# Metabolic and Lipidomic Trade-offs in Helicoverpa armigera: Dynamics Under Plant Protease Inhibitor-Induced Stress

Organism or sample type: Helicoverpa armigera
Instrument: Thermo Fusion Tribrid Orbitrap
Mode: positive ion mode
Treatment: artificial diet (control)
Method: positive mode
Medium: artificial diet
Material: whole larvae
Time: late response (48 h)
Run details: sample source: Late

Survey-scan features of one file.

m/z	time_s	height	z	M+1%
358.1947	37	8.4e4	-	-
364.1583	37	8.4e4	-	-
344.1790	37	8.4e4	-	-
371.2260	37	7.8e4	-	-
391.2049	37	7.7e4	-	-
295.1629	37	7.2e4	-	-
298.1123	37	7.0e4	-	-
365.1892	37	6.8e4	-	-
314.1686	37	6.7e4	-	-
415.2518	37	6.3e4	-	-
440.2474	37	6.2e4	-	-
578.2093	37	6.1e4	-	-
324.1627	37	5.7e4	-	-
427.2521	37	5.6e4	-	-
318.1999	37	5.4e4	-	-
260.1585	37	5.4e4	-	-
352.1953	37	5.2e4	-	-
511.2470	37	5.2e4	-	-
300.1531	37	5.1e4	-	-
255.1321	37	5.0e4	-	-
441.2312	37	4.9e4	-	-
385.2417	37	4.7e4	-	-
468.2413	37	4.4e4	-	-
335.1788	37	4.3e4	-	-
371.2373	39	5.7e5	1	17
257.9910	39	5.5e5	-	-
282.0465	39	4.9e5	-	-
515.1126	39	4.1e5	1	23
382.1880	39	4.1e5	1	28
365.1546	39	3.8e5	-	-
257.1451	39	3.7e5	-	-
397.2052	39	3.3e5	-	-
409.1805	39	3.3e5	-	-
459.3032	39	2.4e5	1	37
497.2324	39	2.0e5	-	-
435.1608	39	1.7e5	-	-
286.1740	39	1.5e5	-	-
541.2582	39	1.5e5	-	-
332.1080	39	1.4e5	-	-
258.1428	39	1.1e5	-	-
478.1666	39	1.1e5	-	-
556.2703	39	1.0e5	-	-
399.1245	39	9.5e4	-	-
585.2844	39	9.4e4	-	-
326.1686	39	6.3e4	-	-
673.2911	39	6.1e4	-	-
493.2014	39	6.0e4	-	-
255.1432	39	5.9e4	-	-
761.3895	39	5.8e4	-	-
284.1583	39	5.4e4	-	-
270.1428	39	5.1e4	-	-
265.1097	40	8.7e5	1	13
572.2442	40	8.4e5	1	25
415.0984	40	6.2e5	1	20
283.1730	40	4.0e5	-	-
263.1370	40	3.1e5	-	-
610.1998	40	2.4e5	-	-
453.2064	40	2.3e5	-	-
375.1272	40	2.2e5	-	-
497.2589	40	2.0e5	-	-
239.1471	40	1.9e5	-	-
394.1809	40	1.7e5	-	-
255.2160	40	1.7e5	-	-
305.0642	40	1.7e5	-	-
350.2412	40	1.5e5	-	-
340.1842	40	1.5e5	-	-
328.2208	40	1.5e5	-	-
269.1588	40	1.5e5	-	-
300.1995	40	1.4e5	-	-
326.2051	40	1.3e5	-	-
344.2995	40	1.2e5	-	-
288.1896	40	1.2e5	-	-
425.1079	40	1.1e5	-	-
378.1398	40	1.1e5	-	-
413.0827	40	1.0e5	-	-
384.2102	40	1.0e5	-	-
594.2272	40	9.8e4	-	-
393.1852	40	9.8e4	-	-
335.1435	40	9.8e4	-	-
523.2032	40	8.4e4	-	-
354.1998	40	7.7e4	-	-
364.2203	40	7.1e4	-	-
460.2256	40	6.5e4	-	-
302.2052	40	6.0e4	-	-
258.1792	40	5.6e4	-	-
285.0978	42	7.8e5	1	16
349.1596	42	7.0e5	-	-
283.0492	42	6.6e5	-	-
305.1337	42	5.7e5	-	-
331.1264	42	3.6e5	1	27
413.1282	42	3.2e5	-	-
265.1275	42	3.2e5	-	-
312.1895	42	2.1e5	-	-
601.1737	42	1.8e5	-	-
475.3345	42	1.8e5	-	-
342.1998	42	1.8e5	-	-
439.2520	42	1.6e5	-	-
387.1522	42	1.5e5	-	-
259.9831	42	1.4e5	-	-
267.2046	42	1.4e5	-	-
366.2104	42	1.3e5	-	-
360.1892	42	1.3e5	-	-
297.0992	42	1.2e5	-	-
263.0941	42	1.1e5	-	-
353.1616	42	1.1e5	-	-
449.1669	42	9.9e4	-	-
364.1951	42	9.4e4	-	-
342.2362	42	9.2e4	-	-
316.2094	42	8.9e4	-	-
490.2025	42	8.9e4	-	-
421.1359	42	8.8e4	-	-
301.0927	42	8.8e4	-	-
314.0841	42	8.6e4	-	-
340.2569	42	8.1e4	-	-
298.1738	42	7.8e4	-	-
372.2564	42	7.7e4	-	-
227.2213	42	7.5e4	-	-
468.3763	42	7.5e4	-	-
328.1842	42	7.4e4	-	-
310.1738	42	7.3e4	-	-
332.2154	42	7.2e4	-	-
627.1622	42	7.0e4	-	-
407.2005	42	6.7e4	-	-
253.1276	42	6.6e4	-	-
256.1736	42	6.5e4	-	-
256.1637	42	6.1e4	-	-
254.1843	42	6.1e4	-	-
369.2468	42	5.1e4	-	-
374.2146	42	5.0e4	-	-
380.1903	42	4.8e4	-	-
328.2305	44	5.0e5	-	-
531.2530	44	3.8e5	1	22
369.2104	44	3.6e5	-	-
387.1388	44	3.5e5	-	-
299.2530	44	2.7e5	-	-
267.1782	44	2.6e5	-	-
311.2041	44	2.5e5	-	-
554.2511	44	2.0e5	-	-
461.3188	44	1.7e5	-	-
306.2112	44	1.7e5	-	-
484.2983	44	1.6e5	-	-
431.1564	44	1.6e5	-	-
345.1284	44	1.5e5	-	-
275.2421	44	1.5e5	-	-
435.2823	44	1.4e5	1	45
260.1949	44	1.2e5	-	-
300.1904	44	1.2e5	-	-
284.2046	44	1.1e5	-	-
272.1947	44	1.0e5	-	-
329.1075	44	1.0e5	-	-
399.1750	44	1.0e5	-	-
324.1894	44	9.9e4	-	-
399.3189	44	9.8e4	-	-
273.2264	44	9.5e4	-	-
592.2071	44	9.2e4	-	-
314.2050	44	8.8e4	-	-
401.1906	44	8.6e4	-	-
496.2993	44	7.9e4	-	-
423.1514	44	7.9e4	-	-
476.3185	44	7.8e4	-	-
426.2221	44	7.7e4	-	-
375.1384	44	7.7e4	-	-
288.2008	44	7.7e4	-	-
357.1645	44	7.6e4	-	-
425.1894	44	7.2e4	-	-
409.2643	44	7.2e4	-	-
341.2045	44	7.1e4	-	-
268.1635	44	7.0e4	-	-
283.0920	44	7.0e4	-	-
351.1555	44	6.0e4	-	-
302.1939	44	6.0e4	-	-
436.2428	44	5.8e4	-	-
526.2739	44	5.5e4	-	-
413.2266	44	5.4e4	-	-
435.2572	44	5.2e4	-	-
533.3217	46	1.0e6	1	28
466.2877	46	4.6e5	-	-
372.1890	46	4.6e5	1	18
423.2822	46	3.7e5	1	24
510.3238	46	2.2e5	-	-
417.3292	46	1.9e5	-	-
411.3186	46	1.8e5	-	-
351.2000	46	1.8e5	-	-
409.3030	46	1.6e5	-	-
429.3292	46	1.6e5	-	-
460.2873	46	1.5e5	-	-
265.0817	46	1.4e5	-	-
362.2511	46	1.4e5	-	-
337.1022	46	1.2e5	-	-
389.2729	46	1.2e5	-	-
408.2117	46	1.1e5	-	-
508.2633	46	1.1e5	-	-
498.2853	46	1.0e5	-	-
309.1076	46	9.2e4	-	-
487.3344	46	8.7e4	-	-
462.3029	46	8.5e4	-	-
432.2927	46	8.2e4	-	-
457.2166	46	7.9e4	-	-
495.3123	46	7.3e4	-	-
458.2716	46	6.8e4	-	-
315.1535	46	6.6e4	-	-
504.2432	46	6.1e4	-	-
288.1783	46	4.8e4	-	-
441.2927	48	4.1e5	1	23
273.1828	48	4.0e5	1	21
313.1388	48	3.8e5	-	-
279.0889	48	3.0e5	-	-
516.2955	48	2.7e5	1	29
311.1232	48	2.6e5	-	-
367.1367	48	2.5e5	-	-
393.2005	48	2.1e5	1	33
510.2791	48	2.0e5	-	-
410.2273	48	1.6e5	-	-
330.1939	48	1.6e5	-	-
290.2052	48	1.6e5	-	-
349.2559	48	1.5e5	-	-
257.1729	48	1.4e5	-	-
269.1727	48	1.2e5	-	-
255.1723	48	1.2e5	-	-
475.2869	48	1.2e5	-	-
448.2047	48	1.1e5	-	-
345.2246	48	1.0e5	-	-
343.2090	48	1.0e5	-	-
329.1337	48	9.0e4	-	-
360.2355	48	9.0e4	-	-
287.1831	48	8.4e4	-	-
464.2973	48	7.7e4	-	-
305.1726	48	7.2e4	-	-
364.2667	48	7.1e4	-	-
403.1260	48	7.1e4	-	-
440.2976	48	7.1e4	-	-
285.1075	48	7.0e4	-	-
434.2540	48	6.5e4	-	-
482.2477	48	6.4e4	-	-
515.2792	48	6.3e4	-	-
426.2821	48	6.1e4	-	-
443.2374	50	1.0e6	1	25
385.1958	50	1.0e6	1	20
320.2155	50	8.2e5	1	15
395.2164	50	8.2e5	1	23
552.3259	50	6.7e5	1	30
331.2454	50	5.7e5	1	22
381.1646	50	5.5e5	1	21
344.2095	50	5.2e5	1	25
943.5201	50	4.5e5	1	54
307.1882	50	3.8e5	1	22
327.2142	50	3.6e5	-	-
325.1986	50	3.3e5	-	-
422.3081	50	2.8e5	-	-
308.2197	50	2.5e5	1	28
387.2113	50	2.5e5	-	-
339.1543	50	2.4e5	1	21
590.2816	50	2.2e5	-	-
433.1721	50	2.1e5	-	-
479.2484	50	2.0e5	-	-
328.2224	50	2.0e5	-	-
289.1777	50	1.9e5	-	-
369.2215	50	1.9e5	-	-
444.2926	50	1.8e5	-	-
439.2061	50	1.8e5	-	-
358.1387	50	1.4e5	-	-
265.1779	50	1.4e5	-	-
470.3058	50	1.3e5	-	-
377.2060	50	1.3e5	1	36
396.2694	50	1.2e5	-	-
512.3185	50	1.1e5	-	-
347.1812	50	1.1e5	-	-
297.1646	50	1.1e5	-	-
455.2009	50	1.1e5	-	-
323.1826	50	1.1e5	-	-
568.3204	50	1.0e5	-	-
337.1387	50	9.9e4	-	-
397.1594	50	9.8e4	-	-
407.2164	50	9.4e4	-	-
387.2710	50	9.4e4	-	-
256.1887	50	8.9e4	-	-
343.1856	50	8.6e4	-	-
365.1906	50	8.5e4	-	-
545.3296	50	8.5e4	-	-
548.2347	50	8.4e4	-	-
494.3080	50	8.1e4	-	-
327.1550	50	7.5e4	-	-
430.2772	50	7.4e4	-	-
418.2768	50	7.2e4	-	-
373.2667	50	6.9e4	-	-
529.3220	50	6.9e4	-	-
239.1624	50	6.7e4	-	-
411.1754	50	6.0e4	-	-
383.2393	50	6.0e4	-	-
424.2663	50	5.6e4	-	-
552.2662	51	7.8e5	1	24
462.3392	51	7.0e5	1	27
448.3237	51	5.1e5	1	26
407.1567	51	5.0e5	1	19
446.3080	51	4.3e5	1	23
363.1541	51	4.3e5	-	-
496.3235	51	4.2e5	-	-
346.2563	51	3.4e5	1	19
398.2872	51	3.4e5	1	24
399.2825	51	3.1e5	1	21
441.2217	51	2.8e5	-	-
341.1699	51	2.8e5	-	-
367.2063	51	2.7e5	-	-
420.2926	51	2.5e5	-	-
427.2636	51	2.2e5	-	-
347.2402	51	1.8e5	-	-
222.0275	51	1.7e5	-	-
393.3083	51	1.5e5	-	-
512.2948	51	1.4e5	-	-
460.3236	51	1.4e5	-	-
448.2887	51	1.4e5	-	-
480.3041	51	1.4e5	-	-
351.2503	51	1.3e5	-	-
334.2926	51	1.3e5	-	-
385.3396	51	1.3e5	-	-
334.2353	51	1.1e5	-	-
442.2770	51	1.1e5	-	-
450.3027	51	1.1e5	-	-
320.1833	51	9.8e4	-	-
340.2458	51	9.4e4	-	-
352.2456	51	9.0e4	-	-
550.2505	51	8.7e4	-	-
460.3964	51	8.6e4	-	-
370.2560	51	8.2e4	-	-
458.3080	51	8.1e4	-	-
456.3286	51	8.0e4	-	-
438.2602	51	7.2e4	-	-
452.3087	51	7.0e4	-	-
439.2771	51	6.1e4	-	-
383.3240	51	6.1e4	-	-
409.1955	51	5.9e4	-	-
401.1550	51	5.7e4	-	-
307.1282	51	5.6e4	-	-
342.2251	51	5.5e4	-	-
481.2641	53	4.8e5	1	27
550.3103	53	4.5e5	1	24
592.2973	53	4.2e5	1	29
391.1829	53	3.6e5	1	17
737.3960	53	3.1e5	1	44
297.1440	53	3.1e5	-	-
358.2561	53	2.8e5	-	-
458.3444	53	2.2e5	-	-
269.0789	53	1.8e5	-	-
724.9616	53	1.6e5	2	81
513.2426	53	1.6e5	-	-
517.3269	53	1.4e5	-	-
504.2689	53	1.4e5	-	-
576.3233	53	1.3e5	-	-
285.2040	53	1.3e5	-	-
699.4403	53	1.3e5	-	-
941.5044	53	1.2e5	-	-
483.9778	53	1.1e5	-	-
385.2557	53	1.1e5	-	-
466.1723	53	1.1e5	-	-
309.1440	53	1.1e5	-	-
482.2908	53	9.8e4	-	-
279.2211	53	9.7e4	-	-
588.2659	53	8.4e4	-	-
381.2238	53	6.5e4	-	-
321.1438	53	6.2e4	-	-
337.1981	53	6.0e4	-	-
243.2089	53	6.0e4	-	-
443.2298	55	9.4e5	1	34
329.2298	55	6.2e5	1	21
500.3006	55	5.0e5	1	32
295.1285	55	3.9e5	-	-
483.3395	55	3.9e5	1	26
344.2406	55	3.8e5	1	18
683.4662	55	3.6e5	1	45
261.2194	55	3.5e5	1	17
721.4221	55	3.5e5	1	44
515.2582	55	3.0e5	-	-
502.2401	55	2.9e5	-	-
492.3133	55	2.8e5	1	33
363.2979	55	2.6e5	1	33
281.1700	55	2.5e5	-	-
288.2512	55	2.5e5	-	-
465.2905	55	2.5e5	-	-
306.2041	55	2.3e5	-	-
441.1280	55	2.3e5	-	-
685.4828	55	2.3e5	-	-
463.2538	55	2.2e5	-	-
430.2921	55	1.9e5	-	-
269.1130	55	1.8e5	-	-
538.3083	55	1.7e5	-	-
379.1853	55	1.6e5	-	-
510.3392	55	1.6e5	-	-
323.2194	55	1.5e5	-	-
395.1801	55	1.5e5	-	-
446.2727	55	1.5e5	-	-
402.2822	55	1.4e5	-	-
442.3343	55	1.3e5	-	-
347.1594	55	1.3e5	-	-
255.1936	55	1.2e5	-	-
283.1883	55	1.2e5	-	-
393.1645	55	1.1e5	-	-
464.2811	55	1.1e5	-	-
574.2467	55	9.9e4	-	-
534.2772	55	9.4e4	-	-
403.1989	55	8.4e4	-	-
